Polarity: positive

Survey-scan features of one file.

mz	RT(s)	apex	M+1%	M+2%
100.012	719	1.2e1	-	-
440.353	720	1.6e1	-	-
137.967	720	1.4e1	-	-
141.985	720	2.3e1	-	-
401.282	721	2.8e1	29	-
128.951	721	2.2e1	-	-
158.963	722	4.8e1	-	-
115.966	722	2.7e1	-	-
401.288	722	2.1e1	38	-
410.352	723	1.0e1	-	-
113.014	724	2.2e1	-	-
143.961	725	2.9e1	-	-
101.069	726	1.2e1	-	-
140.996	727	2.4e1	-	-
117.963	727	1.0e1	-	-
113.017	727	1.9e1	-	-
130.969	727	1.6e1	-	-
117.959	727	1.3e1	-	-
141.960	729	3.9e1	-	-
380.329	729	1.0e1	-	-
144.987	729	1.1e1	-	-
579.295	730	2.8e1	-	-
498.335	730	2.4e1	-	-
480.303	730	1.2e1	-	-
436.283	730	1.1e1	-	-
415.221	731	1.0e1	-	-
111.517	731	2.9e1	-	-
243.882	732	1.6e1	-	-
154.964	732	1.1e1	-	-
143.959	732	2.7e1	-	-
480.308	733	2.0e1	-	-
130.967	733	1.5e1	-	-
111.520	733	3.5e1	-	-
140.959	734	1.0e1	-	-
415.229	734	1.0e1	-	-
142.992	734	1.1e1	-	-
117.963	735	1.3e1	-	-
100.012	735	1.3e1	-	-
184.983	736	3.8e1	-	-
397.385	736	1.0e1	-	-
101.072	737	1.5e1	-	-
156.985	737	1.3e1	-	-
128.953	738	2.1e1	-	-
415.216	738	1.4e1	-	-
141.989	739	2.1e1	-	-
433.228	739	1.1e1	-	-
117.959	740	1.2e1	-	-
143.962	741	3.1e1	-	-
130.970	741	1.3e1	-	-
139.990	741	5.0e1	-	-
140.998	742	2.3e1	-	-
137.968	743	1.5e1	-	-
184.986	744	3.6e1	-	-
223.989	744	2.0e1	-	-
241.887	744	1.7e1	-	-
165.989	744	1.3e1	-	-
335.261	747	3.1e1	-	-
128.953	747	1.3e1	-	-
141.959	748	2.8e1	-	-
143.961	749	3.6e1	-	-
184.990	749	3.5e1	-	-
223.985	749	1.8e1	-	-
480.305	749	2.0e1	-	-
158.964	750	4.5e1	-	-
130.970	750	1.2e1	-	-
101.074	751	1.5e1	-	-
156.992	753	1.6e1	-	-
140.994	754	3.2e1	-	-
279.165	755	1.0e1	-	-
142.991	755	1.4e1	-	-
149.026	756	2.5e1	-	-
140.998	756	2.8e1	-	-
112.516	756	2.2e1	-	-
301.139	757	3.3e1	-	-
182.966	757	2.9e1	-	-
141.982	759	3.4e1	-	-
178.993	760	1.4e1	-	-
140.956	760	1.1e1	-	-
140.996	762	3.5e1	-	-
110.018	762	3.2e1	-	-
101.073	762	1.4e1	-	-
245.883	763	1.2e1	-	-
101.070	763	1.2e1	-	-
100.012	764	1.9e1	-	-
243.886	764	2.1e1	-	-
138.979	764	1.1e1	-	-
145.956	765	2.1e1	-	-
115.963	766	2.6e1	-	-
223.987	766	1.7e1	-	-
241.887	767	2.4e1	-	-
101.507	767	1.0e1	-	-
130.968	767	1.2e1	-	-
143.964	768	4.1e1	-	-
126.972	768	1.2e1	-	-
141.986	769	3.3e1	-	-
112.519	769	2.3e1	-	-
128.953	769	1.6e1	-	-
366.370	769	1.2e1	-	-
101.507	770	1.0e1	-	-
141.959	771	3.3e1	-	-
243.888	771	2.6e1	-	-
140.995	772	3.2e1	-	-
223.987	773	2.0e1	-	-
565.208	773	1.4e1	-	-
125.967	773	1.1e1	-	-
113.964	774	3.0e1	-	-
101.071	774	1.6e1	-	-
338.275	774	3.3e1	-	-
158.006	774	1.0e1	-	-
473.269	775	1.8e1	-	-
178.995	775	1.2e1	-	-
339.155	775	1.1e1	-	-
531.267	775	4.4e1	-	-
158.963	775	4.1e1	-	-
509.294	775	2.8e1	-	-
101.071	776	1.6e1	-	-
491.278	776	2.4e1	-	-
223.992	776	2.0e1	-	-
117.962	776	1.3e1	-	-
143.960	779	4.5e1	-	-
711.474	779	2.0e1	-	-
149.025	779	1.6e1	-	-
241.889	780	2.1e1	-	-
128.949	780	1.1e1	-	-
873.514	780	2.2e1	-	-
141.957	780	2.1e1	-	-
532.272	780	1.5e1	-	-
465.209	781	1.2e1	-	-
115.965	781	3.7e1	-	-
165.988	781	1.9e1	-	-
491.270	781	1.8e1	-	-
145.954	782	2.2e1	-	-
473.153	782	1.1e1	-	-
141.961	783	3.2e1	-	-
338.276	783	2.9e1	-	-
223.991	783	1.7e1	-	-
117.963	784	1.5e1	-	-
140.959	784	1.5e1	-	-
491.282	784	1.4e1	-	-
895.506	784	3.8e1	58	-
182.970	784	3.5e1	-	-
256.913	784	1.2e1	-	-
531.403	785	4.8e1	-	-
895.491	785	3.2e1	-	-
549.414	785	2.5e1	-	-
137.965	785	1.6e1	-	-
142.987	785	1.4e1	-	-
465.211	785	3.0e1	48	-
117.961	786	1.5e1	-	-
712.463	786	1.3e1	-	-
241.885	786	1.9e1	-	-
693.461	786	1.3e1	-	-
184.987	787	4.9e1	-	-
186.971	787	2.7e1	-	-
128.953	787	1.4e1	-	-
140.997	787	3.0e1	-	-
141.983	788	3.2e1	-	-
145.960	788	2.0e1	-	-
113.015	788	3.1e1	-	-
158.962	789	3.2e1	-	-
101.070	789	1.7e1	-	-
531.411	789	2.8e1	-	-
245.879	790	1.4e1	-	-
140.964	790	1.0e1	-	-
711.458	790	1.8e1	-	-
873.514	790	1.2e1	-	-
186.981	791	3.5e1	-	-
142.991	791	1.7e1	-	-
114.014	791	1.1e1	-	-
353.264	791	1.6e1	-	-
154.978	791	1.5e1	-	-
182.968	792	2.8e1	-	-
366.375	792	2.0e1	-	-
101.071	793	1.6e1	-	-
143.963	794	5.1e1	-	-
165.987	794	1.9e1	-	-
417.243	795	3.6e1	-	-
125.968	795	1.3e1	-	-
263.239	795	1.3e1	-	-
140.993	796	3.2e1	-	-
165.988	796	1.9e1	-	-
243.886	796	3.1e1	-	-
256.917	796	1.2e1	-	-
245.886	797	1.5e1	-	-
493.171	797	1.2e1	-	-
101.505	797	1.2e1	-	-
145.956	799	2.2e1	-	-
156.992	800	1.5e1	-	-
115.968	800	2.9e1	-	-
435.255	800	2.2e1	-	-
338.275	800	2.1e1	-	-
241.887	800	1.8e1	-	-
457.237	801	3.3e1	-	-
491.175	801	2.6e1	-	-
113.965	801	3.1e1	-	-
141.957	801	1.9e1	-	-
158.964	802	3.1e1	-	-
113.013	803	2.4e1	-	-
137.963	803	1.5e1	-	-
241.881	803	1.4e1	-	-
